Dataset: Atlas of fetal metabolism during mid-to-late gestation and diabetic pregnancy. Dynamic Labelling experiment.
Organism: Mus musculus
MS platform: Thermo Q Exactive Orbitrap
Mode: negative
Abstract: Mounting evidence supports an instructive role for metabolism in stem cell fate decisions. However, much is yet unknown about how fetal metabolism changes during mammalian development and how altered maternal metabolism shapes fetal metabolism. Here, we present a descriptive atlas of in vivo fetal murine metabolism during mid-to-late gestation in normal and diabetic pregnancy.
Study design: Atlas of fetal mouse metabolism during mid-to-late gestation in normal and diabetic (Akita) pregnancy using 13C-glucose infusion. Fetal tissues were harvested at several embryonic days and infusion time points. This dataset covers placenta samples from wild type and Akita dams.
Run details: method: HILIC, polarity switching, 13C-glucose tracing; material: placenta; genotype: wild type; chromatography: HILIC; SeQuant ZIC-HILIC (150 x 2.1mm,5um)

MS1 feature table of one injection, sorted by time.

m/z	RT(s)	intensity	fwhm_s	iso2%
110.0597	309	4.5e4	16	-
216.0979	309	3.5e4	13	-
158.0598	309	3.2e4	43	-
92.0492	309	2.7e4	13	-
122.0234	309	1.8e4	226	-
132.9221	309	1.8e4	46	-
108.0441	309	1.2e4	26	-
102.0183	312	9.6e4	20	-
226.0380	312	5.3e4	13	-
176.0314	312	4.1e4	13	-
457.1551	312	3.9e4	16	-
308.0770	312	3.6e4	23	-
141.0656	312	3.5e4	20	-
365.1342	312	3.2e4	13	-
125.8987	312	2.5e4	23	-
258.0553	312	1.7e4	13	-
142.9807	312	1.2e4	33	-
168.0806	312	1.1e4	39	-
137.0342	316	1.3e5	16	-
155.0448	316	7.3e4	29	-
173.9562	316	6.6e4	53	-
222.0972	316	5.9e4	20	-
223.0270	316	5.3e4	20	-
174.9534	316	4.4e4	46	-
155.9455	316	4.4e4	23	-
156.9428	316	2.7e4	49	-
182.0558	316	2.7e4	13	-
345.0109	316	2.5e4	13	-
231.0409	316	1.7e4	43	-
166.0625	316	1.5e4	36	-
75.0074	319	1.8e5	16	-
198.9531	319	1.5e5	72	-
230.1024	319	9.1e4	27	-
264.0595	319	4.9e4	13	-
197.9567	319	4.2e4	72	-
363.0729	319	3.7e4	13	-
103.0135	319	3.2e4	13	-
359.1236	319	2.6e4	17	-
110.0346	319	2.5e4	26	-
410.0409	319	2.4e4	46	-
275.9345	319	2.3e4	59	-
224.0118	319	2.2e4	13	-
297.0450	319	2.2e4	16	-
158.0445	319	2.1e4	33	-
125.0230	319	1.5e4	43	-
259.1292	322	1.9e5	17	-
371.9732	322	1.6e5	20	-
293.9963	322	1.4e5	23	-
149.0441	322	1.2e5	17	-
292.1660	322	6.8e4	20	-
251.0028	322	6.5e4	23	-
390.9802	322	5.7e4	52	-
450.9468	322	4.9e4	20	-
391.0319	322	4.7e4	13	-
199.0366	322	3.9e4	17	-
298.0229	322	3.3e4	17	-
232.9920	322	2.9e4	20	-
173.0250	322	2.7e4	13	-
402.1061	322	2.5e4	13	-
217.0151	322	2.3e4	13	-
138.9861	322	2.3e4	107	-
199.9528	322	2.1e4	62	-
188.9849	322	1.8e4	17	-
210.0799	322	1.5e4	36	-
164.9825	322	1.2e4	20	-
265.0435	326	1.2e5	17	-
220.9351	326	6.1e4	62	-
308.1243	326	3.8e4	23	-
183.0399	326	3.0e4	17	-
168.0568	326	2.8e4	255	-
242.0426	326	2.4e4	13	-
404.1663	326	2.3e4	42	-
281.1113	326	2.3e4	23	-
219.0765	326	2.0e4	17	-
126.0546	326	1.7e4	94	-
120.9950	326	1.5e4	43	-
314.8858	326	1.3e4	29	-
439.8745	326	1.2e4	19	-
200.9500	326	1.2e4	39	-
108.0189	329	1.4e5	16	-
171.0649	329	1.1e5	23	-
293.1136	329	9.6e4	23	-
116.9271	329	8.1e4	59	-
325.0406	329	7.5e4	13	-
212.9999	329	6.2e4	26	-
362.1130	329	5.9e4	13	-
192.0323	329	5.6e4	20	-
219.0975	329	5.5e4	36	-
340.0685	329	5.3e4	16	-
392.0304	329	4.1e4	53	-
437.0729	329	3.1e4	13	-
124.9701	329	3.0e4	52	-
362.0507	329	3.0e4	13	-
454.0864	329	2.4e4	13	-
217.1071	329	2.3e4	13	-
255.1090	329	2.0e4	19	-
150.0169	329	2.0e4	13	-
321.0104	329	1.6e4	33	-
239.0587	329	1.6e4	77	-
366.0340	329	1.5e4	36	-
